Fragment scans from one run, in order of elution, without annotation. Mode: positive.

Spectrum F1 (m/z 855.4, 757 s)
Tall: [259.4	311.6	312.6	495.9	496.9]
Medium: [125.2	189.3	203.3	227.4	260.4]
Short: [97.2	107.2	135.3	153.2	171.3	173.5	820.3	855.4]

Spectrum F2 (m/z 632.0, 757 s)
Tall: [313.6]
Medium: [173.5	314.6	359.4	415.4	475.8]
Short: [95.2	97.2	139.2	140.2	223.3	285.3	355.4	357.4	371.5	431.5	476.8	632.0]

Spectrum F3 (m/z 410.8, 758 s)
Tall: [89.1	133.2	239.4	393.7]
Medium: [71.2	85.2	95.2	130.2	151.2	173.5	177.3	195.3	394.7	410.9]
Short: [99.2	146.9	243.5	373.6]

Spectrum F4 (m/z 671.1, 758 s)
Tall: [671.1]
Medium: [497.8]
Short: [85.1	91.1	173.5	185.2	196.3	313.6	414.6	498.8	508.9	670.9]

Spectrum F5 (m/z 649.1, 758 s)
Tall: [156.3	313.6	468.8]
Medium: [139.2	174.3	230.4	314.6	451.8	469.8]
Short: [83.2	95.2	111.2	128.2	138.2	157.2	157.3	173.5	175.3]

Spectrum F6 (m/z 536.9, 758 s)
Tall: [282.6	299.6	313.6	331.6	339.6]
Medium: [83.2	95.2	109.2	184.3	239.5	247.5	265.5	281.6	314.6	332.6	340.6	357.7	536.9]

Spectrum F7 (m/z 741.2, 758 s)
Tall: [305.5	313.6	543.9]
Medium: [121.2	167.3	173.5	306.5	314.6	544.9	741.2]
Short: [95.2	109.2	139.2	149.2	185.3	213.3	259.4	287.4]

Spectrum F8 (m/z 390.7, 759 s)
Tall: [125.2	149.2	173.5	203.3	359.6]
Medium: [83.2	97.2	121.2	135.2	139.2	153.2	173.5	185.3	189.3	204.3	217.4	373.6	390.7]

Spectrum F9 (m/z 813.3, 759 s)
Tall: [215.3	313.6	314.6	453.8	454.8]
Medium: [95.2	146.8	173.5	311.6	365.6	516.8	616.0	617.0	813.3]
Short: [109.2	146.9	312.6	409.0]

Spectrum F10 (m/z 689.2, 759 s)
Tall: [89.1	133.2	503.8	689.2]
Medium: [87.1	130.2	177.3	504.8]
Short: [90.2	131.2	134.2	173.5	175.3	221.4	283.5	309.5	415.7	459.7]

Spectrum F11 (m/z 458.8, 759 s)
Tall: [89.1	121.2	133.2	165.3	315.5	441.8]
Medium: [71.2	85.2	123.2	147.2	173.5	187.3	209.3	247.5	291.5	316.5	442.8	458.8]

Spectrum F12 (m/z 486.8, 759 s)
Tall: [183.3	314.6]
Medium: [109.2	137.2	155.3	165.3	184.3	279.5	313.6	315.6]
Short: [81.2	95.2	123.2	125.2	155.2	156.3	297.5	468.8]

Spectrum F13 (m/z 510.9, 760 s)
Tall: [313.6	331.6]
Medium: [95.2	239.5	314.6	332.6]
Short: [71.2	81.2	83.2	85.2	97.2	109.2	123.2	137.3	240.5	298.6]

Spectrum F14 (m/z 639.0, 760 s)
Tall: [313.6	441.8]
Medium: [203.3	314.6	442.8]
Short: [95.2	101.2	111.2	129.2	173.5	184.3	185.3	239.5]

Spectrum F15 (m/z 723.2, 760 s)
Tall: [259.4	309.6	493.8]
Medium: [125.2	149.2	173.5	189.3	203.3	227.4	260.4	269.4	287.4	310.6	313.6	494.8	507.9	525.9	526.9]

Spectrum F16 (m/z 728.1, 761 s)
Tall: [728.2]
Medium: [525.8]
Short: [146.8	173.5	225.3	243.3	254.4	313.6	443.6	444.6	472.7	495.8	497.8	525.9	526.8	698.1	728.1	728.2]

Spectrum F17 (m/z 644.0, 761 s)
Tall: [89.1	133.2	459.7	644.0]
Medium: [177.3]
Short: [87.1	130.2	131.2	173.5	175.3	221.4	265.4	283.5	327.5	371.6	415.7	497.8	628.1]

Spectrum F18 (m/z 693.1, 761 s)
Tall: [137.2	155.3	241.4	259.4	311.6	313.6	415.7	480.9	495.9	498.9	512.9	513.9]
Medium: [173.3	173.5	183.3	274.4	481.9	500.0]

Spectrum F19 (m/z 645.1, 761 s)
Tall: [89.1	133.2	459.7	645.1]
Medium: [130.2	177.3	460.7]
Short: [87.1	90.2	131.2	134.2	173.5	221.4	283.5	371.6	415.7	628.1	645.0]

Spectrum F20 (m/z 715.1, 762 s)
Tall: [715.1]
Medium: [173.5	215.3	313.6	453.8	497.8	498.8	685.1	686.1]
Short: [95.2	107.2	109.2	173.5	240.4	314.6	458.7	539.0	654.1]

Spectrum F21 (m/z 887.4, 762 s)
Tall: [289.5	313.6	314.6	527.9	528.9]
Medium: [109.2	155.3	173.3	183.3	290.5	887.4]
Short: [119.2	146.8	165.3	173.5	229.4	261.1	852.4]

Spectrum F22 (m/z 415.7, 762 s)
Tall: [137.2	415.7]
Short: [69.1	81.2	95.2	109.2	137.2	138.2	173.5	279.5]

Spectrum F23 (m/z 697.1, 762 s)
Tall: [261.4	313.6	499.9]
Medium: [95.2	141.2	159.3	262.4	314.6	481.8	495.8	500.9]
Short: [81.2	173.5	215.3	243.4	443.6	482.8	697.1]

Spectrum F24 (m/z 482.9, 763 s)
Tall: [89.1	133.2	283.5]
Medium: [177.3	284.5	465.8]
Short: [71.2	81.2	83.2	87.1	95.2	109.2	170.3	195.3	239.4	437.8	441.7	482.9]

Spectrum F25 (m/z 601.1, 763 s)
Tall: [89.1	133.2	415.7	601.1]
Medium: [130.2	177.3	416.7]
Short: [87.1	90.2	134.2	173.5	178.3	221.4	283.5	327.5	371.6	584.0]

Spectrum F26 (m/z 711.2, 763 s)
Tall: [257.4	275.4	313.6	513.9	514.9]
Medium: [95.2	119.2	137.2	165.3	173.5	173.5	183.3	201.3	239.4	276.4	314.6	495.9	711.1]

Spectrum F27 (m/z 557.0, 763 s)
Tall: [89.1	133.2	371.6	372.6]
Medium: [90.2	134.2	177.3	178.3	373.6]
Short: [87.1	130.2	221.4	279.4	283.5	284.5	328.5	516.8	541.0]

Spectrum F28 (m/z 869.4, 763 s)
Tall: [253.4	271.4	313.6	509.9	510.9]
Medium: [133.2	151.3	173.5	254.4	272.4	314.6]
Short: [95.2	107.2	109.2	123.2	134.2	311.6	869.4]

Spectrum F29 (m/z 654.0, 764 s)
Tall: [173.5	495.8	515.8]
Medium: [81.2	243.3	311.6	401.5	496.8	497.8	516.8	615.8]
Short: [97.1	107.2	114.8	117.2	135.3	443.0	483.8]

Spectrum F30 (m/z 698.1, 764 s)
Tall: [314.6	698.1]
Medium: [95.2	173.5	243.4	261.4	262.4	313.6	482.8	495.8	497.8	500.9]
Short: [141.2	159.3	173.5	244.4	443.6	499.9]

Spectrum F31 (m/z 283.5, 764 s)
Tall: [67.1	81.2	85.2	95.2	113.2	121.2	125.2	155.3	223.4	251.4]
Medium: [69.1	93.2	97.2	109.2	141.3	205.4]
Short: [146.8	146.9]

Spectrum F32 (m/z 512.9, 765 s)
Tall: [89.1	133.2	327.5	328.5]
Medium: [90.2	134.2	177.3	178.3	329.5]
Short: [109.2	173.5	239.4	283.5	284.5	293.5	307.5	479.8	496.9]

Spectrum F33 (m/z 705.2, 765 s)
Tall: [497.0	498.0	515.0]
Medium: [230.4	266.5	284.6	313.6	511.0	512.0	516.0	529.0]
Short: [95.2	109.2	285.6	478.9	507.9	530.0	687.2]

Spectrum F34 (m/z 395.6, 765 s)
Tall: [67.1	69.1	81.2	83.2	95.2	97.2	109.2	121.2	123.2	245.5	263.5	395.6]
Medium: [133.2	135.3	147.3	195.3]

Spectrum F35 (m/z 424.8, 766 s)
Tall: [89.1	133.2	239.4]
Short: [130.2	134.2	151.2	173.5	177.3	195.3	240.4	407.7]

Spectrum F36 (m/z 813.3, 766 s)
Tall: [215.3	313.6	453.8	454.8]
Medium: [95.2	216.3	314.6]
Short: [141.2	159.3	311.6	599.0	616.0]

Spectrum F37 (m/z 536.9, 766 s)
Tall: [247.5	265.5	339.6	357.7]
Medium: [81.2	83.2	95.2	97.2	109.2	121.2	135.3	184.3	248.5	266.5	282.6	283.5	340.6	358.7]

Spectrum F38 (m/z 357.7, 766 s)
Tall: [69.1	81.2	83.2	95.2	109.2	121.2	135.3	247.5	265.5	339.6]
Medium: [67.1	93.2	97.2	107.2	149.3	340.6]
Short: [146.9	357.7]

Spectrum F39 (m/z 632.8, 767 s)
Tall: [114.2	223.3	285.3	355.4	357.4	359.4	371.5	415.4]
Medium: [91.1	225.3	299.4	345.3	356.4	358.4	360.4	372.5	416.4	431.5]

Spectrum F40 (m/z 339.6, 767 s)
Tall: [69.1	173.5	339.6]
Medium: [67.1	81.2	83.2	95.2	97.2	98.2	109.2	121.2	123.2	135.3	173.5	265.5	265.5]
Short: [293.3	328.2]

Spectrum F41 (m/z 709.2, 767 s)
Tall: [273.4	313.6	483.9	511.9	512.9]
Medium: [109.2	125.2	153.2	170.3	255.4	259.4	314.6	482.9	495.8	709.1]
Short: [107.2	135.2	253.5]

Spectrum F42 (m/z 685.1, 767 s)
Tall: [685.1]
Medium: [497.8]
Short: [210.3	313.6	428.6	429.6	498.8	522.9	685.0	685.2	685.2]

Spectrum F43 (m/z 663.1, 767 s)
Tall: [170.3	313.6	482.9]
Medium: [244.4	314.6	483.9]
Short: [97.2	107.2	124.2	125.2	135.2	142.3	152.3	153.2	171.3	171.3	227.4	245.4]

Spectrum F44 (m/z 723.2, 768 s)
Tall: [259.4	289.5	309.5	311.6	493.8	525.9	526.9]
Medium: [109.2	125.2	155.3	173.3	203.3	260.4	290.5	310.6	312.6	313.6	494.8]

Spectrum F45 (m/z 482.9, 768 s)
Tall: [89.1	133.2	170.3	283.5	482.9]
Medium: [97.2	107.2	125.2	135.2	142.3	153.2	177.3]
Short: [95.2	124.2	152.3	171.3	284.5	465.8]

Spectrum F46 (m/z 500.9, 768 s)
Tall: [170.3	313.6	482.9]
Medium: [97.2	107.2	125.2	135.2	142.3	152.3	153.2	244.4	314.6	483.9]
Short: [71.2	95.2	109.2	171.3	173.5]

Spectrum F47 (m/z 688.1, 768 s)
Tall: [89.1	133.2	503.8	688.1]
Medium: [177.3]
Short: [81.2	87.1	144.2	201.3	221.4	253.4	311.6	495.0	499.8	500.8	507.9	671.2	672.2]

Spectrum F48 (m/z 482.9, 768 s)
Tall: [89.1	133.2	170.3	283.5	482.9]
Medium: [97.2	107.2	125.2	135.2	142.3	153.2	173.5	177.3	284.5	465.8]
Short: [83.2	109.2	171.3]

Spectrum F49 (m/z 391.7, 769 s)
Tall: [149.2	173.5	391.7]
Medium: [69.1	71.2	81.2	83.2	89.1	95.2	97.2	139.2	171.3	172.3	195.3	245.5	263.5	295.6	327.6]

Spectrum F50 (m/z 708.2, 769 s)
Tall: [313.6	482.9	511.9]
Medium: [125.2	153.2	170.3	173.5	244.4	255.4	273.4	314.6	481.9	483.9	500.0	510.9	708.2]
Short: [163.3	184.3]

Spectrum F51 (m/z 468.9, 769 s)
Tall: [89.1	133.2	283.5]
Medium: [177.3	284.5]
Short: [130.2	134.2	173.5	195.3	239.4	451.8	468.9]

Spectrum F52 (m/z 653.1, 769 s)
Tall: [217.3	313.6	455.8]
Medium: [125.2	143.2	199.3	314.6	456.8]
Short: [95.2	161.2	173.5	218.3	239.5]

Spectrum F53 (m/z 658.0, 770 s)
Tall: [658.0]
Medium: [133.2	497.8]
Short: [85.1	89.1	95.2	97.1	173.5	173.5	177.3	185.2	313.6	401.5	459.7	495.8	498.8	642.1]

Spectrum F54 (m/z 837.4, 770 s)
Tall: [313.6	622.1	623.1]
Medium: [173.5	267.4	273.5	291.5	314.6	365.6	467.8	505.9	507.9	508.9	604.1	605.1	784.3	785.3	837.3]

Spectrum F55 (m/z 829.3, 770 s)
Tall: [313.6	794.3	829.3]
Medium: [231.4	314.6	469.8	470.8	497.8	603.1	604.1	660.0	829.4]
Short: [143.2	146.9	173.5	311.6	632.0	661.0]

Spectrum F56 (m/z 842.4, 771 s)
Tall: [842.4]
Medium: [173.5	497.8]
Short: [93.6	93.6	93.7	93.7	227.4	245.4	299.4	313.6	367.6	368.6	483.8	498.8	585.9	586.9	617.1]

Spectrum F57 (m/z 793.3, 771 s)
Tall: [313.6	578.0]
Medium: [247.4	303.5	314.6	321.5	339.5	507.9	560.0	561.0	579.0	596.0	793.3]
Short: [227.4	229.3	508.9	534.0	597.0]

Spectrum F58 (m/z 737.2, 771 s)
Tall: [265.4	283.4	301.5	313.6	521.9	539.9	540.9]
Medium: [145.2	163.3	173.3	181.3	191.3	209.3	227.4	284.4	302.5	314.6	522.9]

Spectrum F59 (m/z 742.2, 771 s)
Tall: [742.2]
Medium: [497.8]
Short: [85.1	97.1	173.5	313.6	314.6	485.7	486.7	487.7	495.8	496.8	498.8	544.9	580.0]

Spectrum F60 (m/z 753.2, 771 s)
Tall: [313.6	317.5	555.9]
Medium: [197.3	243.4	314.6	318.5	556.9]
Short: [95.2	133.2	161.3	179.3	189.3	215.3	225.3	271.4	299.4	753.2]

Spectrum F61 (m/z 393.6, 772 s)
Tall: [67.1	81.2	89.1	95.2	109.2	173.5	195.3	293.5	393.6]
Medium: [69.1	121.2	123.2	133.2	135.3	261.5	277.5	375.7]
Short: [377.7]

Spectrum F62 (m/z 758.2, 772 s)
Tall: [758.2]
Medium: [313.6	497.8]
Short: [84.2	84.2	173.5	173.6	203.3	241.4	259.4	283.4	311.6	497.9	498.8	501.7	684.1	685.1	740.2]

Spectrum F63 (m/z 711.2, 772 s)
Tall: [275.4	313.6	513.9]
Medium: [109.2	155.3	173.3	229.4	276.4	314.6	514.9]
Short: [83.2	95.2	137.2	174.3	239.5	257.4	467.8	495.9]

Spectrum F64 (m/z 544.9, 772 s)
Tall: [259.4	509.9	510.9]
Medium: [97.2	125.2	155.3	203.3	227.4	251.4	325.6]
Short: [81.2	95.2	107.2	109.2	189.3	223.4	260.4	326.6]

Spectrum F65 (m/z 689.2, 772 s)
Tall: [89.1	133.2	689.2]
Medium: [85.2	87.1	177.3	257.5	503.8	504.8	672.2	673.2]
Short: [109.2	117.2	130.2	131.2	134.2	221.4	301.6]

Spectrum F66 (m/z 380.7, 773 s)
Tall: [89.1	195.3]
Medium: [133.2]
Short: [107.2	130.2	151.2	177.3	196.3	293.6	363.7	380.7]

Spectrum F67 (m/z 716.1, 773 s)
Tall: [716.1]
Medium: [311.6	497.8	519.9	670.1]
Short: [89.1	133.2	163.3	173.5	227.4	283.4	313.6	459.6	498.8	654.1	655.1	671.1	698.1]

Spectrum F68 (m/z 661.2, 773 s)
Tall: [284.6	460.8	661.2]
Medium: [81.2	95.2	109.2	266.5	285.6	311.6	326.6	461.8	466.9	485.0]
Short: [89.1	141.2	158.2	218.3	367.7]

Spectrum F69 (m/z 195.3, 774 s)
Tall: [89.1]
Medium: [114.1	133.2	173.5	195.3	195.3]
Short: [73.0	75.5	87.1	91.0	93.2	129.7	129.7	136.2	138.2	154.3]

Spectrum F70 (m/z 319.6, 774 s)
Tall: [89.1	151.2	278.5	279.4]
Medium: [166.3	219.3	319.6]
Short: [71.2	85.2	133.2	146.8	146.9	151.2	155.5	173.5	201.2	279.5	311.5]

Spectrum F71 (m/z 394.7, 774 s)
Tall: [89.1	195.3]
Medium: [69.1	71.2	81.2	83.2	95.2	97.2	109.2	123.2	133.2	173.5	245.5	263.5	327.6	363.6	377.7]
Short: [378.7]

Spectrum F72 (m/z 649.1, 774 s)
Tall: [95.2	215.3	311.6	451.8]
Medium: [81.2	141.2	173.5	312.6	313.6	452.8]
Short: [121.2	123.2	125.2	173.5	173.6	209.4	216.3	447.3]

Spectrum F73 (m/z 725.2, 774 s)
Tall: [271.4	289.5	313.6	527.9	528.9]
Medium: [133.2	151.3	179.3	215.3	253.4	290.5	314.6	509.9]
Short: [109.2	161.3	173.5	197.3	272.4]

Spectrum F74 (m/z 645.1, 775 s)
Tall: [89.1	133.2	459.7	628.1	645.1]
Medium: [85.2	173.5	177.3	257.5	460.7	629.1]
Short: [87.1	117.2	131.2	134.2	221.4	301.6	415.7]

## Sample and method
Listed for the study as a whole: Synechococcus, environmental samples
Instrument: Orbitrap ID-X
Method: Orbitrap ID-X, positive mode, MS2
Extract: PPL solid-phase extraction
Material: algal extract
Dataset: DOM Interlab-LCMS 2021 - lab13
Tags: DOM, Interlab study
Accession: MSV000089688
